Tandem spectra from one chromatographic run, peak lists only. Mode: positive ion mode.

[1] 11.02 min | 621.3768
66.9002 | 0.10; 129.9904 | 0.10; 156.9916 | 0.14; 158.0219 | 0.11; 158.9629 | 0.10; 175.1760 | 0.10; 208.9167 | 0.11; 216.9190 | 0.10; 228.2050 | 0.12; 252.2635 | 0.14; 284.8136 | 0.14; 313.1767 | 1.00; 314.1891 | 0.10; 352.7881 | 0.10; 369.8011 | 0.10; 380.2447 | 0.12; 385.1913 | 0.11; 553.3862 | 0.24; 554.3965 | 0.24; 555.4036 | 0.13; 557.3996 | 0.10; 573.3649 | 0.15; 602.3879 | 0.14; 614.0802 | 0.10; 618.9172 | 0.10; 619.3609 | 0.72; 619.4251 | 0.15; 619.4384 | 0.26

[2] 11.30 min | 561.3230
90.9838 | 0.14; 107.9647 | 0.10; 133.9779 | 0.11; 154.0567 | 0.10; 164.9279 | 0.10; 243.1197 | 0.15; 264.2587 | 0.12; 272.0382 | 0.10; 281.2859 | 0.10; 283.1693 | 0.10; 286.8137 | 0.09; 293.2764 | 0.09; 296.9062 | 0.09; 300.2001 | 0.09; 309.2742 | 0.11; 310.3057 | 0.11; 310.8213 | 0.10; 319.2643 | 0.10; 376.0050 | 0.11; 380.9551 | 0.10; 420.4359 | 0.12; 440.0238 | 0.09; 465.1240 | 0.12; 515.3315 | 0.16; 541.3916 | 0.10; 559.3800 | 0.69; 559.5139 | 1.00; 561.3237 | 0.79

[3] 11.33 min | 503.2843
90.9800 | 0.17; 132.9811 | 0.12; 134.9436 | 0.10; 160.0326 | 0.14; 162.9908 | 0.17; 175.0342 | 0.12; 184.8929 | 0.17; 196.8703 | 0.12; 216.9111 | 0.15; 226.9518 | 0.14; 233.1536 | 0.12; 242.8531 | 0.11; 300.8065 | 0.16; 301.1789 | 0.16; 302.1180 | 0.13; 319.2144 | 0.12; 341.9888 | 0.12; 399.2318 | 0.13; 435.2247 | 0.11; 457.2814 | 0.19; 458.0982 | 0.15; 461.3801 | 0.10; 463.1794 | 0.13; 473.4044 | 0.11; 488.7995 | 0.10; 500.5197 | 0.11; 501.3310 | 0.13; 503.2794 | 1.00

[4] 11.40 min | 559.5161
133.0085 | 0.08; 158.9617 | 0.23; 176.0639 | 0.08; 180.8731 | 0.08; 210.8840 | 0.09; 218.9249 | 0.10; 226.9516 | 0.11; 266.8563 | 0.08; 267.1356 | 0.10; 285.8144 | 0.08; 322.3151 | 0.10; 326.8814 | 0.09; 329.2757 | 0.09; 335.0215 | 0.11; 355.9653 | 0.11; 356.9261 | 0.11; 358.0950 | 0.10; 374.9030 | 0.09; 389.9384 | 0.08; 399.2396 | 0.09; 424.9186 | 0.10; 499.2704 | 0.09; 504.3513 | 0.08; 513.4093 | 0.09; 554.5548 | 0.09; 557.0433 | 0.12; 557.4353 | 0.19; 559.5158 | 1.00

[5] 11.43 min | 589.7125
106.9596 | 0.09; 107.9714 | 0.13; 113.9257 | 0.08; 145.0750 | 0.10; 176.0641 | 0.12; 190.0443 | 0.08; 216.9224 | 0.09; 226.9538 | 0.08; 256.8277 | 0.08; 272.8454 | 0.09; 273.9629 | 0.09; 281.9012 | 0.08; 346.1963 | 0.09; 352.8896 | 0.08; 354.9052 | 0.09; 364.8529 | 0.08; 376.0822 | 0.08; 382.8781 | 0.08; 389.2405 | 0.09; 503.8163 | 0.10; 504.9905 | 0.09; 521.2635 | 0.08; 528.0660 | 0.08; 547.5095 | 0.09; 553.3391 | 0.10; 586.3194 | 0.08; 587.2776 | 0.09; 587.5469 | 1.00

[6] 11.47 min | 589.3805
99.0781 | 0.12; 158.9655 | 0.19; 158.9831 | 0.09; 176.0613 | 0.10; 185.1245 | 0.11; 193.0815 | 0.08; 198.9959 | 0.09; 203.1420 | 0.09; 206.8990 | 0.11; 216.9240 | 0.16; 218.9161 | 0.17; 226.9554 | 0.09; 227.9561 | 0.11; 233.1748 | 0.09; 256.0952 | 0.11; 262.2536 | 0.15; 263.2512 | 0.11; 284.8072 | 0.09; 287.8075 | 0.10; 319.9606 | 0.09; 357.2042 | 0.09; 429.7801 | 0.10; 485.9030 | 0.09; 503.5973 | 0.09; 548.9705 | 0.09; 572.1912 | 0.09; 587.3947 | 0.12; 587.5481 | 1.00

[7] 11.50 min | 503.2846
50.0559 | 0.12; 179.0069 | 0.18; 184.8896 | 0.09; 198.0997 | 0.15; 216.9196 | 0.08; 231.0401 | 0.13; 252.8833 | 0.11; 276.1092 | 0.08; 303.2112 | 0.09; 320.9504 | 0.09; 322.9585 | 0.13; 348.1781 | 0.12; 352.0837 | 0.10; 354.2167 | 0.10; 368.9960 | 0.08; 389.1663 | 0.10; 399.2361 | 0.28; 406.7603 | 0.08; 411.2831 | 0.12; 456.7086 | 0.09; 457.2834 | 0.24; 462.0000 | 0.12; 469.3696 | 0.12; 501.1921 | 0.08; 501.3373 | 0.12; 501.3762 | 0.14; 501.5259 | 0.09; 503.2796 | 1.00

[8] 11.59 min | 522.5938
80.9488 | 0.12; 90.9790 | 0.15; 115.9674 | 0.11; 132.9835 | 0.13; 134.0424 | 0.10; 158.9657 | 0.09; 184.8929 | 0.11; 203.9108 | 0.08; 216.9195 | 0.10; 217.0835 | 0.09; 226.9610 | 0.13; 227.0029 | 0.09; 250.8893 | 0.08; 252.8706 | 0.16; 256.9074 | 0.11; 258.0685 | 0.08; 278.2271 | 0.08; 291.1324 | 0.10; 297.1599 | 0.10; 339.8933 | 0.08; 381.3278 | 0.15; 382.3300 | 0.10; 383.3373 | 0.10; 433.1169 | 0.08; 455.3797 | 0.13; 473.4135 | 0.08; 519.2189 | 0.11; 522.5964 | 1.00

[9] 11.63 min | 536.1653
120.9892 | 0.12; 148.0592 | 0.12; 149.0464 | 0.31; 150.0424 | 0.14; 162.9986 | 0.11; 163.0646 | 0.12; 167.0564 | 0.19; 169.0250 | 0.15; 224.1072 | 0.11; 256.2675 | 0.11; 281.0478 | 0.18; 282.2812 | 0.18; 283.2780 | 0.11; 291.1427 | 0.12; 299.0619 | 1.00; 300.0627 | 0.11; 301.0566 | 0.24; 302.0666 | 0.12; 328.9610 | 0.11; 330.8221 | 0.12; 341.0250 | 0.11; 344.9745 | 0.27; 347.0255 | 0.11; 361.0547 | 0.11; 381.8041 | 0.18; 416.0333 | 0.14; 447.3011 | 0.11; 498.2726 | 0.11

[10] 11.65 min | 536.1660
96.9235 | 0.15; 125.0259 | 0.15; 149.0438 | 0.63; 167.0576 | 0.29; 181.8747 | 0.15; 208.8826 | 0.16; 221.0792 | 0.20; 239.0469 | 0.15; 240.0930 | 0.16; 260.8608 | 0.14; 265.0286 | 0.17; 281.0514 | 0.66; 282.2790 | 0.22; 283.2790 | 0.21; 299.0629 | 1.00; 299.3057 | 0.23; 300.0603 | 0.37; 301.0623 | 0.31; 344.9713 | 0.16; 345.9783 | 0.24; 354.8120 | 0.18; 359.0340 | 0.21; 360.0999 | 0.15; 361.0265 | 0.15; 415.0351 | 0.31; 418.0269 | 0.16; 424.9647 | 0.15; 426.8257 | 0.16

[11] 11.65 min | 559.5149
90.9744 | 0.13; 129.9251 | 0.12; 158.9634 | 0.11; 188.0356 | 0.09; 192.0061 | 0.11; 218.9097 | 0.10; 222.9630 | 0.09; 222.9927 | 0.09; 224.8667 | 0.09; 226.9881 | 0.09; 255.2281 | 0.09; 258.9828 | 0.14; 274.9248 | 0.09; 282.9690 | 0.10; 296.8860 | 0.09; 323.9883 | 0.10; 327.0008 | 0.11; 375.7627 | 0.11; 378.9794 | 0.12; 441.7314 | 0.11; 489.2971 | 0.09; 516.3289 | 0.10; 521.0145 | 0.09; 536.3486 | 0.15; 536.8597 | 0.12; 556.4020 | 0.09; 557.5515 | 0.11; 559.5142 | 1.00

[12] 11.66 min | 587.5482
132.9859 | 0.20; 158.9634 | 0.22; 183.0374 | 0.19; 206.8966 | 0.19; 216.9251 | 0.15; 216.9636 | 0.20; 218.9133 | 0.20; 231.1036 | 0.18; 238.9168 | 0.19; 242.2869 | 0.14; 243.9545 | 0.15; 253.8707 | 0.19; 281.0529 | 0.14; 284.9688 | 0.25; 301.1691 | 0.14; 315.1825 | 0.14; 339.6957 | 0.15; 399.0318 | 0.16; 421.2316 | 0.17; 449.0730 | 0.14; 484.8748 | 0.18; 490.1857 | 0.25; 543.2115 | 0.19; 543.3940 | 0.14; 561.8357 | 0.17; 585.3770 | 0.14; 585.5387 | 0.19; 587.5489 | 1.00

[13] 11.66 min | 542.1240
117.9582 | 0.45; 133.0845 | 0.42; 135.0016 | 0.41; 162.0483 | 0.37; 168.0547 | 0.39; 203.0602 | 0.31; 232.0989 | 0.38; 247.1473 | 0.32; 256.1817 | 0.37; 256.2586 | 0.57; 282.2973 | 0.37; 283.2646 | 0.45; 284.2933 | 0.70; 285.0460 | 0.32; 298.8347 | 0.35; 299.0718 | 0.32; 301.0794 | 0.32; 304.9237 | 0.39; 311.2886 | 0.69; 362.0186 | 0.34; 362.8172 | 0.31; 380.8818 | 0.33; 495.4104 | 0.32; 499.2723 | 0.32; 504.0311 | 0.39; 540.5349 | 0.58; 540.5519 | 0.63; 542.1215 | 1.00

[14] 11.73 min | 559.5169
87.0437 | 0.15; 134.9992 | 0.14; 137.9974 | 0.12; 158.9643 | 0.26; 184.8922 | 0.10; 185.8882 | 0.10; 191.0321 | 0.14; 208.8999 | 0.16; 216.9283 | 0.11; 225.0156 | 0.11; 226.9488 | 0.24; 233.0446 | 0.17; 244.8524 | 0.10; 285.0290 | 0.13; 302.8131 | 0.12; 315.2037 | 0.12; 331.2415 | 0.14; 334.9893 | 0.15; 342.2869 | 0.13; 409.0324 | 0.17; 425.1487 | 0.14; 447.7761 | 0.13; 513.3696 | 0.14; 536.9652 | 0.13; 555.7125 | 0.12; 557.1567 | 0.12; 557.5463 | 0.10; 559.5160 | 1.00

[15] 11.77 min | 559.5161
82.9497 | 0.21; 124.9922 | 0.11; 135.0013 | 0.10; 158.9670 | 0.22; 162.0481 | 0.10; 162.9932 | 0.10; 210.0561 | 0.14; 216.9174 | 0.18; 218.9145 | 0.09; 219.0145 | 0.11; 225.1136 | 0.09; 226.9516 | 0.16; 238.9561 | 0.09; 242.2801 | 0.11; 281.9860 | 0.09; 286.9816 | 0.13; 290.0238 | 0.09; 357.1363 | 0.10; 404.9693 | 0.09; 421.2304 | 0.11; 443.3109 | 0.11; 458.2637 | 0.13; 515.3189 | 0.29; 525.8475 | 0.10; 557.1792 | 0.10; 557.4346 | 0.11; 557.4961 | 0.10; 559.5128 | 1.00

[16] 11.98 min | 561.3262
90.9777 | 0.28; 158.9708 | 0.11; 163.0011 | 0.10; 169.0017 | 0.10; 184.8841 | 0.10; 221.1382 | 0.09; 223.1292 | 0.10; 256.9648 | 0.10; 258.9283 | 0.15; 267.9945 | 0.13; 271.0652 | 0.14; 304.0182 | 0.10; 328.8509 | 0.09; 354.9728 | 0.10; 392.2822 | 0.11; 395.9958 | 0.13; 396.9774 | 0.11; 404.1065 | 0.11; 407.4983 | 0.09; 457.3375 | 0.13; 472.0090 | 0.12; 515.3179 | 0.21; 527.4133 | 0.12; 559.2704 | 0.09; 559.3798 | 0.70; 559.5086 | 0.37; 559.5826 | 0.13; 561.3257 | 1.00

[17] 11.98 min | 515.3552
111.1234 | 0.18; 176.0247 | 0.11; 176.0668 | 0.13; 179.1026 | 0.14; 243.9450 | 0.11; 256.2643 | 0.14; 267.1199 | 0.12; 285.2775 | 0.10; 302.8305 | 0.15; 307.0028 | 0.10; 307.8079 | 0.12; 309.8060 | 0.11; 320.9824 | 0.10; 337.8186 | 0.11; 353.2895 | 0.11; 415.8105 | 0.14; 428.2655 | 0.12; 431.6991 | 0.16; 469.2662 | 0.12; 469.3222 | 0.12; 471.3657 | 0.11; 472.9725 | 0.12; 512.1184 | 0.12; 512.4783 | 0.11; 513.3427 | 0.12; 513.4272 | 0.28; 513.5184 | 0.11; 515.3546 | 1.00

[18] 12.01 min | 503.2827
80.9452 | 0.15; 90.9764 | 0.14; 103.0103 | 0.18; 107.9651 | 0.13; 176.0613 | 0.13; 184.8854 | 0.12; 199.0013 | 0.14; 210.9994 | 0.11; 237.1100 | 0.15; 241.0380 | 0.16; 242.9026 | 0.13; 254.8149 | 0.14; 296.0400 | 0.11; 298.9750 | 0.12; 312.0383 | 0.12; 337.2593 | 0.18; 387.1644 | 0.11; 400.2550 | 0.11; 415.2345 | 0.13; 434.9426 | 0.13; 457.2752 | 0.45; 457.3401 | 0.15; 487.3281 | 0.15; 498.0011 | 0.12; 501.2002 | 0.12; 501.3316 | 0.24; 501.3737 | 0.20; 503.2808 | 1.00

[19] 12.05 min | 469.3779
74.9426 | 0.78; 82.9408 | 0.71; 134.9992 | 0.48; 158.9707 | 0.65; 163.0594 | 0.78; 166.9380 | 0.41; 184.0660 | 0.40; 184.8922 | 0.45; 193.1259 | 0.54; 198.8557 | 0.48; 203.0657 | 0.57; 203.1790 | 0.68; 210.0478 | 0.70; 216.9253 | 0.66; 233.0779 | 0.41; 271.0097 | 0.35; 287.1674 | 0.50; 300.9136 | 0.54; 335.8229 | 0.70; 353.2781 | 0.41; 355.1862 | 0.44; 366.4000 | 0.61; 422.3171 | 0.41; 466.4712 | 0.67; 466.5400 | 0.56; 467.5408 | 0.39; 467.8031 | 0.52; 469.3750 | 1.00

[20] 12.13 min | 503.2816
106.9638 | 0.13; 163.0023 | 0.20; 176.0695 | 0.17; 184.8956 | 0.13; 191.0294 | 0.14; 203.0658 | 0.13; 228.1305 | 0.18; 255.1549 | 0.15; 275.1257 | 0.12; 281.1494 | 0.12; 314.9777 | 0.11; 341.1993 | 0.14; 357.1859 | 0.16; 371.1680 | 0.13; 411.2825 | 0.16; 415.2230 | 0.12; 437.2472 | 0.14; 437.2887 | 0.11; 437.3178 | 0.11; 452.5337 | 0.11; 457.2788 | 0.21; 458.2742 | 0.20; 484.1526 | 0.16; 485.0190 | 0.14; 488.0049 | 0.13; 501.2187 | 0.14; 501.3402 | 0.18; 503.2841 | 1.00

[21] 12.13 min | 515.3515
90.9782 | 0.30; 156.9521 | 0.12; 158.9608 | 0.09; 172.8715 | 0.09; 216.9154 | 0.13; 231.8626 | 0.11; 245.0796 | 0.13; 256.2611 | 0.10; 274.2724 | 0.10; 283.2598 | 0.10; 298.1683 | 0.09; 302.3188 | 0.10; 307.8079 | 0.10; 317.0555 | 0.11; 333.0856 | 0.11; 337.8149 | 0.13; 363.8173 | 0.11; 383.7812 | 0.11; 409.7887 | 0.10; 411.2617 | 0.10; 412.2834 | 0.14; 441.2926 | 0.09; 461.2781 | 0.09; 469.3141 | 0.11; 492.7061 | 0.10; 513.4067 | 0.26; 513.5364 | 0.10; 515.3551 | 1.00

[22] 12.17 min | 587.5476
90.9750 | 0.15; 118.0229 | 0.11; 133.0064 | 0.13; 174.9476 | 0.12; 176.0686 | 0.11; 178.9882 | 0.12; 181.9443 | 0.10; 184.8868 | 0.09; 191.9371 | 0.12; 216.9200 | 0.12; 222.9806 | 0.14; 226.9500 | 0.28; 230.9826 | 0.10; 250.9806 | 0.09; 252.8674 | 0.10; 270.0028 | 0.11; 315.1928 | 0.12; 363.7527 | 0.12; 373.1697 | 0.09; 393.1999 | 0.10; 421.2231 | 0.11; 437.1847 | 0.12; 467.7945 | 0.09; 469.9855 | 0.12; 582.6911 | 0.09; 584.8620 | 0.09; 585.4583 | 0.11; 587.5444 | 1.00

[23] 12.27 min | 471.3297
107.9692 | 0.22; 118.9751 | 0.12; 134.0194 | 0.14; 162.0534 | 0.17; 176.0590 | 0.12; 184.8869 | 0.09; 200.8708 | 0.14; 212.2345 | 0.17; 215.0820 | 0.15; 216.9196 | 0.10; 228.0735 | 0.14; 264.9865 | 0.15; 312.3058 | 0.12; 315.2248 | 0.14; 324.6504 | 0.08; 332.9805 | 0.12; 339.2048 | 0.08; 345.0805 | 0.18; 356.1649 | 0.18; 368.3395 | 0.09; 380.9942 | 0.20; 381.2348 | 0.14; 425.3129 | 0.16; 443.3496 | 0.09; 469.3377 | 0.12; 469.3820 | 0.09; 469.4279 | 0.10; 471.3319 | 1.00

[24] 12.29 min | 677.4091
107.9673 | 0.12; 132.9904 | 0.16; 148.9579 | 0.12; 216.9202 | 0.12; 226.9524 | 0.29; 254.9866 | 0.15; 270.9804 | 0.12; 274.9247 | 0.11; 276.9455 | 0.12; 283.3134 | 0.10; 338.9302 | 0.11; 351.2151 | 0.14; 367.2606 | 0.18; 369.2327 | 0.12; 370.9612 | 0.11; 387.0007 | 0.14; 410.7591 | 0.11; 422.9384 | 0.12; 442.9980 | 0.12; 472.9595 | 0.11; 511.2775 | 0.12; 518.3270 | 0.11; 531.2733 | 0.12; 551.4006 | 0.11; 609.4159 | 0.11; 630.1157 | 0.17; 631.3788 | 0.12; 677.4091 | 1.00

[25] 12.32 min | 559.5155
90.9775 | 0.22; 107.9095 | 0.16; 118.9837 | 0.14; 120.9869 | 0.15; 132.9858 | 0.13; 134.0171 | 0.13; 148.9870 | 0.14; 158.9658 | 0.13; 162.9935 | 0.14; 193.0403 | 0.12; 215.1693 | 0.14; 217.0776 | 0.14; 232.0896 | 0.13; 240.9612 | 0.19; 254.9834 | 0.14; 260.9633 | 0.15; 272.9669 | 0.15; 284.8042 | 0.11; 288.9488 | 0.18; 393.8979 | 0.16; 399.2301 | 0.12; 401.2543 | 0.18; 435.3122 | 0.13; 493.3813 | 0.14; 504.2672 | 0.13; 537.7255 | 0.14; 556.8612 | 0.10; 559.5181 | 1.00

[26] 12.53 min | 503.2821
121.1028 | 0.12; 150.9368 | 0.19; 162.0508 | 0.11; 163.0002 | 0.20; 174.0207 | 0.14; 175.0396 | 0.10; 196.9793 | 0.16; 202.9015 | 0.09; 216.9283 | 0.09; 233.9163 | 0.16; 253.9274 | 0.11; 305.0970 | 0.09; 312.0387 | 0.12; 316.1853 | 0.09; 319.0904 | 0.10; 339.1644 | 0.10; 346.1039 | 0.10; 360.1486 | 0.11; 371.1641 | 0.09; 400.2435 | 0.09; 412.2792 | 0.10; 449.2032 | 0.09; 455.3160 | 0.09; 457.2827 | 0.21; 458.2819 | 0.12; 477.7698 | 0.13; 501.3435 | 0.11; 503.2810 | 1.00

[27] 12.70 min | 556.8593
158.9614 | 0.56; 170.9659 | 0.58; 173.1064 | 0.50; 184.8919 | 0.70; 213.1095 | 0.64; 216.9209 | 0.84; 218.9205 | 0.50; 218.9411 | 0.60; 225.0153 | 0.52; 226.9521 | 1.00; 270.9832 | 0.94; 295.0148 | 0.54; 327.2013 | 0.49; 352.9035 | 0.85; 359.2018 | 0.54; 389.2361 | 0.51; 418.9878 | 0.52; 419.1280 | 0.51; 423.1462 | 0.55; 443.0767 | 0.56; 444.9113 | 0.49; 498.5245 | 0.48; 509.2963 | 0.46; 553.2635 | 0.46; 553.3384 | 0.50; 553.4085 | 0.55; 553.8342 | 0.68; 554.3244 | 0.62

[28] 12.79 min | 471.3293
90.9745 | 0.11; 96.9236 | 0.12; 116.0490 | 0.14; 134.9994 | 0.13; 147.0501 | 0.13; 163.0496 | 0.10; 175.0005 | 0.09; 175.0347 | 0.11; 184.9844 | 0.14; 187.0395 | 0.18; 198.8617 | 0.15; 198.9963 | 0.14; 231.2550 | 0.11; 242.8444 | 0.14; 267.9754 | 0.14; 288.9932 | 0.13; 329.1722 | 0.08; 329.8542 | 0.15; 334.1863 | 0.11; 345.2360 | 0.08; 346.9223 | 0.11; 370.7704 | 0.10; 386.8448 | 0.07; 401.2311 | 0.13; 416.4153 | 0.13; 468.0017 | 0.10; 469.4020 | 0.10; 471.3293 | 1.00

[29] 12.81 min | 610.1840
87.0456 | 0.12; 147.0636 | 0.11; 149.0451 | 0.21; 167.0551 | 0.16; 215.1752 | 0.10; 216.9254 | 0.09; 221.0825 | 0.20; 222.0866 | 0.09; 239.0949 | 0.41; 240.0961 | 0.12; 281.0540 | 0.13; 285.0052 | 0.33; 286.0080 | 0.14; 299.0627 | 0.22; 300.0611 | 0.17; 339.0071 | 0.08; 344.9868 | 0.12; 346.9737 | 0.11; 355.0704 | 1.00; 356.0725 | 0.24; 357.0658 | 0.22; 400.9886 | 0.09; 415.0324 | 0.18; 416.0344 | 0.10; 418.9946 | 0.19; 419.9900 | 0.10; 421.0152 | 0.12; 543.0398 | 0.10

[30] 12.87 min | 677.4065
135.0004 | 0.10; 158.9657 | 0.10; 225.9141 | 0.11; 226.9550 | 0.10; 230.9886 | 0.11; 236.9940 | 0.11; 245.1262 | 0.11; 258.1707 | 0.10; 268.9912 | 0.11; 269.1477 | 0.11; 276.9487 | 0.11; 286.0602 | 0.11; 304.9929 | 0.12; 305.0970 | 0.14; 316.9634 | 0.13; 337.0627 | 0.11; 399.2221 | 0.12; 404.8860 | 0.14; 448.9337 | 0.12; 505.1470 | 0.13; 534.9036 | 0.14; 555.1691 | 0.10; 573.3622 | 0.12; 632.3780 | 0.11; 637.5222 | 0.12; 651.7547 | 0.14; 674.3837 | 0.10; 677.4066 | 1.00

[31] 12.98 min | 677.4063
286.9048 | 0.14; 293.1812 | 0.13; 345.9672 | 0.11; 365.2367 | 0.11; 367.1425 | 0.07; 370.2227 | 0.10; 379.3817 | 0.08; 434.1352 | 0.10; 476.9668 | 0.08; 537.3992 | 0.24; 538.3989 | 0.14; 539.3953 | 0.23; 540.4025 | 0.05; 541.4243 | 0.12; 556.7300 | 0.06; 556.9880 | 0.10; 608.4250 | 0.09; 629.4023 | 0.07; 633.4033 | 0.05; 635.0153 | 0.07; 647.4130 | 0.14; 670.9656 | 0.07; 675.4394 | 0.15; 675.6027 | 0.07; 677.4080 | 1.00

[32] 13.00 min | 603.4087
164.9843 | 0.06; 262.2625 | 0.07; 371.1913 | 0.06; 411.3559 | 0.06; 461.4664 | 0.04; 466.0082 | 0.06; 497.9800 | 0.06; 503.2193 | 0.08; 523.7952 | 0.05; 529.3328 | 0.07; 533.3146 | 0.07; 536.3073 | 0.11; 536.9474 | 0.04; 537.3934 | 1.00; 538.4034 | 0.28; 538.4501 | 0.06; 542.0308 | 0.05; 558.3216 | 0.08; 559.5012 | 0.07; 600.3133 | 0.04; 600.4692 | 0.07; 601.4340 | 0.06; 601.4674 | 0.05; 601.5071 | 0.05; 601.5657 | 0.07; 603.4096 | 0.23

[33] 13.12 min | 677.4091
135.0023 | 0.25; 176.0642 | 0.16; 184.8949 | 0.14; 216.9195 | 0.14; 247.2127 | 0.11; 252.8769 | 0.12; 252.9275 | 0.11; 266.9022 | 0.16; 267.2661 | 0.13; 280.9994 | 0.12; 340.1572 | 0.13; 371.1526 | 0.15; 373.2158 | 0.12; 379.2423 | 0.14; 417.1086 | 0.17; 457.0143 | 0.16; 495.2552 | 0.14; 537.3925 | 0.37; 538.3998 | 0.40; 540.9387 | 0.12; 545.0009 | 0.14; 607.9543 | 0.14; 612.8016 | 0.14; 624.2860 | 0.16; 652.4451 | 0.17; 675.4576 | 0.15; 675.6077 | 0.13; 677.4109 | 1.00

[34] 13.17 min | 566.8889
82.9626 | 0.08; 87.9811 | 0.07; 90.9758 | 0.19; 95.0849 | 0.08; 110.0762 | 0.13; 158.9662 | 0.32; 179.0735 | 0.10; 181.9445 | 0.11; 184.8951 | 0.13; 201.8667 | 0.09; 208.8801 | 0.08; 208.9030 | 0.11; 216.9169 | 0.09; 218.9211 | 0.10; 226.9524 | 1.00; 226.9868 | 0.12; 234.8875 | 0.11; 282.2700 | 0.09; 283.2936 | 0.11; 284.0637 | 0.12; 284.2915 | 0.07; 288.9525 | 0.10; 313.3538 | 0.08; 315.1898 | 0.08; 332.9735 | 0.07; 428.1755 | 0.10; 534.3022 | 0.10; 565.3564 | 0.11

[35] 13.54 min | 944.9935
129.1036 | 0.47; 174.9868 | 0.41; 194.9448 | 0.43; 205.9451 | 0.34; 208.9800 | 0.41; 212.9586 | 0.36; 230.8826 | 0.41; 248.9050 | 0.33; 250.9519 | 0.45; 278.8969 | 0.38; 279.9469 | 0.48; 289.9121 | 0.39; 304.9299 | 0.36; 308.9243 | 0.33; 313.0292 | 0.35; 381.8087 | 0.35; 406.8156 | 0.42; 491.7702 | 0.42; 536.2552 | 0.35; 709.3915 | 0.35; 737.6812 | 0.51; 753.0668 | 0.35; 761.6281 | 0.39; 791.8367 | 0.55; 813.0143 | 0.39; 836.5514 | 0.40; 862.6415 | 0.38; 944.9937 | 1.00

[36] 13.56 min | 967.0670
65.9105 | 0.10; 183.0748 | 0.11; 214.9358 | 0.09; 237.9340 | 0.13; 248.9060 | 0.13; 261.9351 | 0.14; 262.9254 | 0.10; 280.8889 | 0.10; 296.8647 | 0.11; 309.9453 | 0.10; 399.8492 | 0.08; 467.1705 | 0.10; 482.0762 | 0.09; 482.7835 | 0.10; 501.7430 | 0.09; 635.4549 | 0.12; 646.7037 | 0.10; 652.7079 | 0.09; 731.5981 | 0.11; 795.8074 | 0.09; 816.1856 | 0.09; 824.5552 | 0.13; 888.0595 | 0.09; 922.0070 | 1.00; 922.1075 | 0.16; 922.8043 | 0.10; 923.0049 | 0.35; 925.0377 | 0.09

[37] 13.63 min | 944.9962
134.9875 | 0.25; 157.0939 | 0.23; 169.9797 | 0.26; 188.8757 | 0.26; 197.1325 | 0.31; 201.0846 | 0.23; 231.8895 | 0.24; 241.8658 | 0.23; 246.8593 | 0.31; 248.9017 | 0.61; 289.9191 | 0.23; 290.9285 | 0.23; 324.8935 | 0.25; 330.9336 | 0.25; 332.9416 | 0.25; 340.8831 | 0.32; 348.1553 | 0.23; 506.7740 | 0.23; 593.1011 | 0.26; 659.9449 | 0.24; 665.7177 | 0.23; 705.4528 | 0.25; 709.3441 | 0.24; 789.8860 | 0.28; 790.1597 | 0.26; 799.5189 | 0.32; 943.0411 | 0.24; 944.9899 | 1.00

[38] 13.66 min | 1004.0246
150.9342 | 0.08; 211.9678 | 0.08; 248.9042 | 0.13; 253.8987 | 0.08; 265.8896 | 0.09; 276.9352 | 0.09; 285.0488 | 0.08; 286.9178 | 0.08; 289.9326 | 0.09; 290.9319 | 0.14; 323.9160 | 0.08; 325.9011 | 0.10; 326.9390 | 0.10; 340.9382 | 0.12; 366.8754 | 0.16; 377.9152 | 0.08; 380.8073 | 0.11; 472.2069 | 0.11; 497.8725 | 0.12; 669.6884 | 0.10; 683.9667 | 0.14; 839.8609 | 0.08; 934.7271 | 0.13; 943.9863 | 1.00; 944.0890 | 0.08; 944.9967 | 0.19; 945.9944 | 0.10; 947.9800 | 0.09

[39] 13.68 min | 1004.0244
130.9897 | 0.11; 132.9719 | 0.09; 170.9426 | 0.08; 192.9406 | 0.11; 193.9968 | 0.11; 261.9241 | 0.09; 265.0346 | 0.11; 273.9495 | 0.09; 290.9184 | 0.10; 350.9018 | 0.09; 356.7686 | 0.09; 387.8492 | 0.09; 392.8330 | 0.09; 466.8529 | 0.09; 508.2653 | 0.10; 742.3428 | 0.09; 794.8381 | 0.09; 805.5614 | 0.08; 851.6774 | 0.08; 943.8228 | 0.08; 943.9914 | 1.00; 944.1199 | 0.10; 944.9982 | 0.38; 945.1301 | 0.10; 945.6069 | 0.09; 949.6762 | 0.08; 969.4359 | 0.12; 993.3484 | 0.09

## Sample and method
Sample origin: Mus musculus
Mass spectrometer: maXis
Run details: extract: ethanol-water (9:1); sex: female; health: healthy; method: extraction ethanol-water (9:1); C18 positive ESI; genotype: germ free
Project: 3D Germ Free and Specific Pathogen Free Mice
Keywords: mouse
Repository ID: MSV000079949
